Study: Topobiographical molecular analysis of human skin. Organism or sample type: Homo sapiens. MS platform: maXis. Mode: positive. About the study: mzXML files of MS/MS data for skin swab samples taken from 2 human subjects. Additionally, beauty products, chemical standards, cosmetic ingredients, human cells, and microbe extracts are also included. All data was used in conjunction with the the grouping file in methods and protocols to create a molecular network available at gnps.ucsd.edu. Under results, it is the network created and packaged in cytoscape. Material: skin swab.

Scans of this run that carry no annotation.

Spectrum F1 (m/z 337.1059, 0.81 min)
118.066=7; 120.079=6; 137.082=8; 155.081=5; 159.078=7; 169.088=6; 188.074=17; 205.102=18; 223.078=6; 237.051=6; 294.126=6; 309.198=6; 335.129=5; 337.105=100

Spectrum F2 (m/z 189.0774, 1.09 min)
91.054=12; 110.072=6; 115.054=37; 116.059=7; 117.057=17; 118.065=45; 132.083=7; 136.950=6; 140.051=7; 141.057=10; 142.069=7; 143.071=23; 144.080=27; 146.060=100; 147.063=10; 167.982=7; 170.059=9; 189.076=18

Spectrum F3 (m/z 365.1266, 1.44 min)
122.024=92; 128.990=96; 146.058=77; 195.932=85; 222.007=77; 230.141=100; 231.173=85; 232.121=85; 242.193=73; 251.126=85; 264.084=73; 313.172=73

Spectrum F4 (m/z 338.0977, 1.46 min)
182.087=57; 183.103=34; 227.063=43; 227.995=48; 255.255=48; 257.241=100; 259.061=43; 308.915=48; 310.969=55; 311.061=48

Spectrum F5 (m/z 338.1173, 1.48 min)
118.927=56; 144.073=68; 176.111=71; 183.099=53; 206.102=100; 234.118=59; 298.043=56; 316.155=59

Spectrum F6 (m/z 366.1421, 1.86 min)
91.054=24; 120.084=27; 153.026=22; 201.082=19; 266.068=37; 314.203=26; 335.220=22; 366.144=100

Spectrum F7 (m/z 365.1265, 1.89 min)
140.005=92; 159.078=100; 165.095=84; 204.066=76; 243.093=60; 287.061=92; 341.033=92; 363.151=76

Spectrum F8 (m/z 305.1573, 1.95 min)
110.076=5; 122.031=5; 123.043=8; 136.057=5; 137.058=39; 138.064=8; 143.081=11; 177.065=7; 186.044=5; 186.080=6; 188.117=7; 192.133=6; 209.133=7; 228.977=7; 241.090=5; 244.085=6; 288.180=6; 305.156=100

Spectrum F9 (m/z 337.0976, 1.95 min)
136.069=69; 168.112=88; 202.066=81; 206.127=66; 207.142=59; 296.967=62; 297.049=66; 315.061=59; 315.121=69; 322.262=100; 335.172=41

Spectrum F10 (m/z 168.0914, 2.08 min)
99.880=7; 117.091=18; 125.060=6; 126.029=6; 126.951=7; 128.952=6; 130.833=6; 131.105=37; 141.056=13; 141.094=6; 148.074=15; 149.117=100; 150.121=15; 151.040=6; 152.073=7; 159.088=6; 166.143=15; 168.090=60

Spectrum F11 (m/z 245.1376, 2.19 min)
95.046=5; 105.064=5; 107.087=5; 115.976=5; 125.060=6; 129.065=8; 132.102=15; 133.104=10; 151.111=5; 169.122=6; 186.910=5; 192.089=5; 197.128=25; 199.182=5; 208.096=5; 211.131=8; 240.069=6; 245.135=100

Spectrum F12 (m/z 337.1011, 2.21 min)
120.082=7; 121.079=7; 123.041=8; 140.073=7; 145.101=11; 152.051=10; 159.071=9; 161.086=10; 163.111=8; 185.080=8; 203.056=10; 206.052=7; 223.105=7; 271.109=8; 293.271=10; 319.292=9; 320.174=7; 337.103=100

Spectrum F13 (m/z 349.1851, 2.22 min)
115.102=5; 125.060=11; 132.977=4; 137.070=5; 138.981=4; 139.040=4; 153.055=6; 169.050=4; 170.053=4; 185.079=30; 186.084=7; 187.085=4; 194.058=4; 200.982=4; 211.072=4; 342.717=5; 343.206=6; 349.183=100

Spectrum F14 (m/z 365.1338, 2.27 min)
113.059=5; 119.053=6; 120.082=6; 123.045=5; 136.076=6; 148.050=5; 157.132=11; 164.018=7; 200.098=7; 205.081=6; 282.103=5; 295.167=6; 302.104=6; 338.036=6; 346.159=5; 362.744=5; 363.161=12; 365.137=100

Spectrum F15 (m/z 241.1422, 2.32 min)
97.065=10; 105.030=10; 110.978=11; 119.079=10; 123.082=11; 128.084=8; 129.065=9; 132.101=85; 134.070=10; 141.065=20; 143.108=11; 147.127=11; 164.077=15; 165.010=9; 183.135=9; 194.094=9; 197.128=100; 241.141=53

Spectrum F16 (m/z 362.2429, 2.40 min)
105.033=26; 109.101=8; 129.101=10; 129.119=11; 137.054=9; 163.075=54; 164.080=22; 165.074=19; 181.047=9; 197.148=10; 216.096=11; 231.174=11; 257.158=12; 260.087=11; 328.091=9; 331.091=11; 359.149=9; 362.241=100

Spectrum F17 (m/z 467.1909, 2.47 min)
105.030=5; 124.989=5; 130.049=5; 157.121=5; 168.115=5; 176.038=5; 200.990=5; 210.114=5; 219.108=5; 248.139=5; 268.070=6; 281.135=5; 355.173=5; 358.218=5; 378.126=5; 399.104=5; 464.704=8; 467.188=100

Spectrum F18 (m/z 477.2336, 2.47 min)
109.026=7; 133.089=8; 240.051=7; 241.943=7; 253.147=7; 263.100=8; 300.155=9; 301.824=8; 332.075=8; 366.167=9; 381.105=9; 381.147=9; 397.430=8; 419.048=8; 420.437=9; 439.169=8; 441.756=8; 477.233=100

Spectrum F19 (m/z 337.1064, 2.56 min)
120.082=14; 135.083=10; 163.075=9; 193.076=7; 195.082=8; 220.065=9; 263.064=7; 264.165=7; 265.106=7; 270.978=7; 300.186=8; 321.131=8; 335.150=11; 337.104=100

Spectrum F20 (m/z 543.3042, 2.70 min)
111.047=14; 133.085=27; 155.070=19; 175.094=15; 189.089=12; 219.098=42; 220.106=21; 239.147=12; 243.117=11; 261.133=11; 287.148=15; 305.155=18; 337.108=17; 349.182=28; 393.208=12; 498.491=11; 499.271=12; 543.300=100

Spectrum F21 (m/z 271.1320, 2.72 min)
153.018=12; 154.065=10; 159.975=9; 185.058=9; 186.959=11; 189.047=15; 199.171=9; 205.124=9; 217.125=11; 221.137=10; 223.164=10; 227.095=12; 229.222=9; 232.130=11; 262.136=11; 265.070=10; 266.049=9; 271.130=100

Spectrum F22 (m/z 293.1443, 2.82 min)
121.044=7; 125.062=8; 126.101=7; 133.089=7; 144.078=7; 177.110=7; 183.084=7; 188.105=11; 207.050=7; 210.116=8; 219.128=7; 233.070=12; 271.286=7; 285.162=18; 285.707=7; 286.165=7; 291.115=10; 293.144=100

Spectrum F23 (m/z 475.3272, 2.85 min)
120.086=3; 121.066=3; 133.082=3; 149.021=3; 211.104=5; 249.105=3; 256.123=3; 279.084=3; 281.062=3; 282.113=3; 286.158=3; 295.195=3; 336.083=3; 342.194=3; 343.044=3; 370.162=3; 457.310=5; 475.324=100

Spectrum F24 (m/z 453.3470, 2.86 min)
100.110=4; 101.080=4; 107.052=6; 112.078=4; 120.077=4; 127.040=5; 129.107=8; 182.153=11; 185.121=4; 203.138=4; 209.175=4; 227.090=4; 251.120=4; 328.138=4; 336.229=5; 343.118=5; 435.331=14; 453.343=100

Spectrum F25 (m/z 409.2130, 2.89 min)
111.010=7; 113.028=21; 129.024=23; 131.040=12; 149.048=8; 167.042=7; 175.063=7; 183.052=8; 185.113=9; 190.082=7; 193.073=11; 201.079=9; 219.097=17; 247.085=100; 247.132=9; 265.096=53; 325.116=7; 363.206=28

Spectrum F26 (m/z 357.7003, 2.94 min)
162.071=7; 163.076=21; 177.109=8; 186.088=7; 197.112=7; 218.114=7; 220.124=7; 227.174=10; 230.115=14; 252.125=18; 261.126=8; 274.142=9; 286.122=9; 338.190=13; 338.693=11; 349.184=100; 349.689=23; 350.191=10

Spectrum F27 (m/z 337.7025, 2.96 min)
133.085=27; 144.076=11; 166.089=13; 177.111=16; 188.105=21; 189.045=11; 217.105=10; 232.130=20; 239.145=11; 254.142=20; 276.157=11; 277.092=10; 285.159=11; 318.194=19; 318.694=21; 326.707=10; 329.187=100; 329.689=55

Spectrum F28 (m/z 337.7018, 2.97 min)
104.034=9; 133.085=16; 166.089=13; 177.109=22; 188.103=11; 199.101=13; 210.117=15; 232.129=11; 233.063=10; 254.144=23; 277.137=8; 307.175=10; 318.194=21; 318.698=16; 329.186=100; 329.687=47; 330.189=12; 335.149=8

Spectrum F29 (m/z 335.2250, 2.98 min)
124.073=10; 177.109=13; 181.040=10; 185.110=10; 188.101=18; 210.112=29; 233.064=15; 234.073=10; 254.146=10; 257.126=12; 276.151=14; 318.196=28; 318.699=15; 320.174=10; 326.701=15; 327.717=13; 329.186=100; 329.683=11

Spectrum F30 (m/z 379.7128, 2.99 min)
133.085=7; 196.088=4; 197.117=4; 230.111=4; 248.140=53; 249.141=11; 252.124=5; 303.141=5; 331.171=5; 349.184=7; 360.209=28; 360.707=9; 368.721=17; 369.223=11; 371.198=100; 371.698=32; 372.202=6; 379.709=10

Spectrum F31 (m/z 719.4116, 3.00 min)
99.046=10; 129.103=9; 133.085=14; 134.087=14; 155.069=14; 177.111=15; 221.139=21; 265.160=10; 287.143=11; 296.179=10; 305.161=30; 375.199=10; 381.223=10; 481.265=9; 600.703=19; 701.370=10; 701.417=11; 719.410=100

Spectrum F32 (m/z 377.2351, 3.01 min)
133.087=27; 161.063=12; 177.089=24; 193.086=21; 221.119=17; 248.139=70; 252.131=16; 303.137=12; 305.153=16; 318.164=23; 347.177=12; 360.207=99; 360.707=26; 361.211=16; 368.721=73; 369.216=22; 371.196=100; 371.696=43

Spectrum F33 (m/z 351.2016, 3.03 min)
133.085=51; 155.099=17; 166.090=26; 177.113=23; 178.115=13; 188.104=26; 199.128=15; 210.116=20; 217.107=15; 221.136=31; 243.153=28; 254.142=20; 265.161=11; 340.208=78; 340.709=40; 341.706=18; 348.721=14; 351.201=100

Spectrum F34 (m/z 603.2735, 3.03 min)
189.039=5; 209.048=18; 227.058=21; 245.068=28; 263.080=17; 264.081=6; 265.101=5; 415.163=100; 416.167=16; 433.175=10

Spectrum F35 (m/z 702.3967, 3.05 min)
124.051=20; 163.078=18; 165.090=18; 181.053=18; 287.131=18; 299.928=18; 311.170=20; 352.129=18; 427.273=19; 456.767=22; 501.799=18; 550.329=18; 594.603=18; 621.184=18; 652.363=22; 676.846=21; 681.375=20; 702.397=100

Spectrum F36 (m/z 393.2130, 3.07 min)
133.087=26; 177.112=12; 208.102=10; 252.128=18; 261.135=10; 263.148=13; 274.141=15; 285.159=10; 296.150=9; 318.164=13; 349.183=16; 382.219=44; 382.719=39; 383.227=11; 383.721=11; 390.734=21; 391.234=20; 393.209=100

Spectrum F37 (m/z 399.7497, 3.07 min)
111.042=5; 133.086=8; 177.114=7; 241.133=4; 252.126=7; 285.162=5; 347.163=4; 349.186=5; 382.219=41; 382.718=17; 383.218=8; 390.733=41; 391.234=17; 391.737=5; 392.227=6; 393.211=100; 393.714=36; 394.212=7

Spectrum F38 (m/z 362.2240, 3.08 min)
102.068=13; 105.032=15; 133.085=82; 155.097=35; 163.076=39; 164.105=12; 177.112=100; 195.123=11; 199.124=64; 221.137=70; 222.141=12; 243.152=33; 244.155=10; 265.163=39; 287.180=12; 309.186=15; 343.146=10; 362.221=90

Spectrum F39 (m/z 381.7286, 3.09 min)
133.085=17; 177.110=9; 188.105=7; 210.113=10; 232.128=8; 276.156=11; 277.091=6; 362.221=38; 362.723=19; 363.227=7; 370.735=27; 371.193=8; 371.235=6; 373.212=100; 373.715=26; 374.215=10; 374.718=7; 381.728=21

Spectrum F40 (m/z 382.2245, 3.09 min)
133.086=7; 166.089=6; 177.114=8; 188.105=7; 232.129=7; 233.068=5; 254.144=6; 263.155=6; 276.156=8; 362.222=8; 362.725=15; 370.735=5; 371.238=10; 371.736=8; 373.212=100; 373.714=35; 374.216=12; 382.222=6

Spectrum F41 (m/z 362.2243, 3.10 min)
102.069=30; 105.034=18; 124.081=20; 133.086=100; 155.097=38; 163.074=47; 164.078=11; 177.113=76; 178.111=18; 199.124=61; 221.138=57; 222.144=22; 240.153=9; 243.149=45; 265.167=36; 340.209=11; 345.745=8; 362.221=69

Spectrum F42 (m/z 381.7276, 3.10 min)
133.086=20; 155.096=7; 166.091=9; 177.107=11; 199.123=14; 232.126=17; 254.145=8; 263.146=11; 362.220=23; 362.727=18; 363.229=8; 365.160=7; 370.737=21; 371.236=9; 373.213=100; 373.714=44; 374.218=13; 380.144=7

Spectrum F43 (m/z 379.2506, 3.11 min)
133.086=29; 155.070=13; 166.085=8; 177.113=36; 178.117=9; 188.103=32; 195.118=11; 208.142=9; 221.136=18; 243.141=10; 362.220=45; 362.720=13; 370.738=47; 371.238=27; 371.741=13; 373.212=100; 373.717=36; 379.248=17

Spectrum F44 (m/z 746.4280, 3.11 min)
109.074=15; 133.085=16; 138.059=18; 175.116=20; 214.130=18; 245.089=18; 254.056=15; 255.106=15; 344.146=17; 409.220=18; 461.264=19; 466.291=16; 466.794=16; 699.165=16; 740.739=22; 742.949=17; 744.895=18; 746.422=100

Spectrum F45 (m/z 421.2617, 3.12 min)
133.086=8; 177.114=6; 285.156=5; 307.175=4; 404.233=35; 404.736=14; 405.240=8; 412.746=70; 413.248=34; 413.751=13; 414.242=5; 415.224=100; 415.724=48; 416.222=13; 421.260=20

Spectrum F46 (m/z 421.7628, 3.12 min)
133.087=17; 177.110=5; 252.127=4; 274.140=9; 285.160=7; 296.150=7; 303.144=4; 349.175=7; 371.201=5; 404.232=34; 404.736=16; 405.235=5; 412.744=46; 413.247=24; 413.747=15; 415.223=100; 415.726=49; 416.228=6

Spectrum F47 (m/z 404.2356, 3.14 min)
133.086=29; 177.113=15; 188.101=10; 197.107=15; 210.114=13; 232.128=16; 254.142=12; 263.147=20; 285.165=23; 384.235=13; 392.752=13; 393.210=13; 393.249=17; 393.751=11; 395.225=100; 395.725=55; 396.226=14; 404.233=45

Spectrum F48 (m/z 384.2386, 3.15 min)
102.068=9; 133.086=100; 134.089=15; 155.099=46; 168.105=14; 177.112=81; 199.125=60; 221.135=74; 243.153=43; 256.178=12; 265.162=24; 266.161=13; 287.171=15; 309.190=18; 362.719=16; 381.190=10; 382.194=14; 384.235=85

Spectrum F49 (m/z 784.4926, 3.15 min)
133.087=4; 146.082=4; 177.112=6; 217.074=3; 221.135=4; 243.079=4; 248.127=4; 292.132=3; 314.126=4; 398.088=3; 636.711=4; 680.420=4; 723.451=5; 738.452=3; 766.660=4; 767.463=28; 768.463=5; 784.488=100

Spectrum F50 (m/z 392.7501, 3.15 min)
133.086=25; 155.101=10; 166.091=13; 177.112=30; 188.103=13; 199.124=14; 210.113=13; 221.139=16; 232.130=10; 243.152=13; 254.139=16; 265.162=18; 298.166=7; 309.197=7; 362.225=10; 384.234=100; 384.733=34; 392.748=36

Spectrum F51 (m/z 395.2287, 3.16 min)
133.086=48; 134.090=12; 177.112=34; 188.103=20; 199.126=14; 210.115=36; 221.137=19; 232.130=18; 233.076=11; 233.113=13; 254.145=19; 265.167=10; 384.233=50; 384.735=44; 385.234=17; 392.751=27; 393.245=26; 395.225=100

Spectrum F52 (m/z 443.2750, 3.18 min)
133.085=10; 241.133=5; 252.128=7; 296.153=8; 307.174=5; 318.165=6; 337.702=5; 349.185=5; 393.210=8; 426.246=24; 426.748=14; 434.759=54; 435.260=41; 435.762=12; 437.238=100; 437.739=40; 438.239=17; 443.271=47

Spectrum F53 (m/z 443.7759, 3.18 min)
111.045=9; 133.086=11; 252.124=8; 261.129=7; 305.151=6; 318.168=7; 331.174=8; 391.195=10; 393.216=8; 426.244=22; 426.750=8; 434.759=76; 435.257=30; 435.759=16; 437.236=100; 437.740=41; 438.234=21; 443.775=16

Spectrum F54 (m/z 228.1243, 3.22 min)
105.033=27; 149.059=100; 150.062=12

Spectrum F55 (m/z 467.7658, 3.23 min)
133.086=13; 177.110=5; 274.140=6; 283.080=7; 363.119=5; 435.220=5; 437.230=8; 448.258=13; 448.760=12; 456.770=43; 457.275=20; 457.773=11; 459.249=83; 459.751=31; 460.251=9; 465.283=16; 465.783=17; 467.761=100

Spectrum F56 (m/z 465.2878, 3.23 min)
133.087=25; 177.111=14; 241.138=9; 252.130=9; 261.131=9; 275.092=8; 426.258=9; 448.259=36; 448.762=14; 449.255=9; 456.772=100; 457.272=48; 457.780=15; 458.274=18; 459.249=95; 459.750=36; 460.253=14; 465.283=78

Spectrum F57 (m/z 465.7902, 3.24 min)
121.032=11; 131.071=12; 133.085=18; 263.145=10; 283.077=14; 318.163=11; 337.698=10; 391.192=13; 437.235=15; 448.263=21; 448.756=12; 456.774=91; 457.272=54; 457.775=18; 459.251=100; 459.751=49; 460.253=15; 465.783=44

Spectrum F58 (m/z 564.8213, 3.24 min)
133.084=27; 217.100=19; 239.147=25; 349.174=22; 404.233=20; 437.248=21; 481.255=27; 523.310=20; 545.315=45; 553.827=35; 554.328=33; 556.306=87; 556.811=52; 557.313=30; 561.663=20; 562.341=41; 562.844=30; 564.821=100

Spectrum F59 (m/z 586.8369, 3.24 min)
133.084=7; 155.070=6; 177.110=6; 261.132=6; 305.148=9; 349.183=6; 394.211=6; 567.326=10; 575.845=13; 576.344=11; 576.848=7; 577.350=8; 578.317=60; 578.824=40; 579.320=14; 584.355=30; 584.859=19; 586.833=100

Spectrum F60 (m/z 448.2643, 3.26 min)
133.084=16; 177.114=16; 243.150=14; 254.146=9; 263.149=12; 428.255=10; 436.773=21; 437.220=12; 437.274=18; 437.780=9; 438.283=9; 439.250=100; 439.756=55; 440.252=24; 440.756=9; 445.292=11; 445.790=13; 448.268=35

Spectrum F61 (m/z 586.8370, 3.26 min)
133.084=7; 217.108=8; 239.148=6; 261.128=6; 305.157=8; 393.210=11; 437.237=8; 567.331=7; 575.841=23; 576.341=26; 576.847=16; 578.320=47; 578.822=26; 579.319=14; 579.832=9; 584.355=33; 584.857=27; 586.832=100

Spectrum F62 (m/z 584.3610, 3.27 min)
133.086=19; 195.121=18; 199.096=19; 267.120=18; 305.156=19; 349.182=17; 393.210=23; 437.233=17; 481.253=22; 567.338=30; 575.841=87; 576.342=64; 576.842=27; 578.322=100; 578.822=61; 579.322=23; 582.273=19; 584.354=36

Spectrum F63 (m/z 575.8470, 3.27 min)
133.086=13; 186.085=9; 186.118=9; 207.113=10; 287.161=9; 289.146=9; 309.121=10; 337.101=9; 365.135=31; 434.768=9; 437.236=13; 481.259=19; 523.327=12; 525.278=12; 556.282=9; 567.331=29; 567.981=9; 575.842=100

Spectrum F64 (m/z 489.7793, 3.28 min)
133.085=12; 177.110=6; 296.152=6; 318.163=6; 340.176=6; 435.210=6; 437.233=6; 478.782=47; 479.287=16; 479.783=10; 481.262=66; 481.764=33; 482.270=9; 482.760=7; 483.275=6; 487.299=57; 487.800=14; 489.776=100

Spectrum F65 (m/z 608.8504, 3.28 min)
133.086=26; 243.123=7; 261.127=11; 349.181=7; 437.229=14; 481.260=10; 586.310=7; 589.340=9; 590.332=7; 597.859=25; 598.359=19; 598.855=11; 600.333=47; 600.838=35; 601.339=7; 606.370=34; 606.876=16; 608.846=100

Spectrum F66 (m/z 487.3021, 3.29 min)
99.043=19; 177.112=32; 277.101=14; 331.169=14; 404.128=12; 435.233=20; 470.270=24; 470.773=20; 471.284=14; 478.785=89; 479.286=50; 479.788=23; 481.264=100; 481.764=35; 482.275=24; 483.277=13; 485.296=14; 487.302=99

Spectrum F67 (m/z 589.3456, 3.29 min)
133.085=11; 193.123=5; 277.110=4; 327.202=6; 365.140=5; 395.723=4; 415.257=6; 437.242=6; 495.871=4; 545.323=5; 578.324=9; 578.819=18; 579.315=9; 586.302=11; 586.827=22; 587.335=19; 587.839=9; 589.342=100

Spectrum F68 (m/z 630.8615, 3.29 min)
133.086=13; 177.102=13; 283.178=13; 343.103=13; 349.183=17; 421.248=11; 437.235=15; 481.264=11; 569.313=10; 611.360=16; 619.869=48; 620.373=23; 622.339=12; 622.855=15; 628.265=10; 628.380=39; 628.882=46; 630.858=100

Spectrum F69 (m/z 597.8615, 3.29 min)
133.085=29; 151.041=14; 155.069=12; 163.022=8; 221.135=10; 283.152=15; 309.149=8; 313.090=10; 349.181=12; 437.228=10; 481.264=11; 503.252=8; 526.292=9; 575.836=8; 589.343=33; 589.847=30; 590.345=14; 597.858=100

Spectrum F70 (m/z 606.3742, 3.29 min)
133.085=15; 155.067=11; 177.110=14; 261.134=11; 349.192=8; 393.208=12; 437.238=12; 438.246=7; 503.245=9; 589.338=15; 589.848=14; 597.854=52; 598.360=39; 598.866=13; 600.334=66; 600.830=38; 601.335=19; 606.370=100

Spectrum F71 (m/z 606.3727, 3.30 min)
173.081=9; 177.112=11; 283.183=11; 305.158=12; 349.185=13; 393.208=18; 437.235=16; 481.263=15; 525.284=13; 589.840=11; 590.340=11; 597.855=53; 598.356=29; 598.851=17; 600.340=41; 600.836=47; 601.349=11; 606.370=100

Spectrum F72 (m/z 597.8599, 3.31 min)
133.085=17; 201.109=9; 287.149=11; 287.175=9; 313.105=11; 339.148=10; 349.183=11; 437.223=9; 481.265=12; 525.295=12; 576.332=9; 577.359=9; 589.334=18; 589.840=12; 590.337=16; 595.226=12; 595.361=9; 597.853=100

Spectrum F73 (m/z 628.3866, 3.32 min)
109.066=10; 131.070=12; 133.085=21; 177.110=20; 195.123=18; 243.122=14; 305.160=15; 349.181=15; 393.206=11; 437.238=19; 481.267=15; 619.867=75; 620.372=44; 620.875=19; 622.347=56; 622.851=26; 623.346=10; 628.386=100

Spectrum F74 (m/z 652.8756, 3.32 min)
133.085=22; 248.114=11; 261.134=11; 305.151=13; 337.107=29; 338.109=24; 349.174=16; 394.213=13; 437.236=19; 635.329=12; 641.876=47; 644.367=13; 644.861=31; 645.357=13; 649.821=14; 650.397=34; 650.897=31; 652.870=100
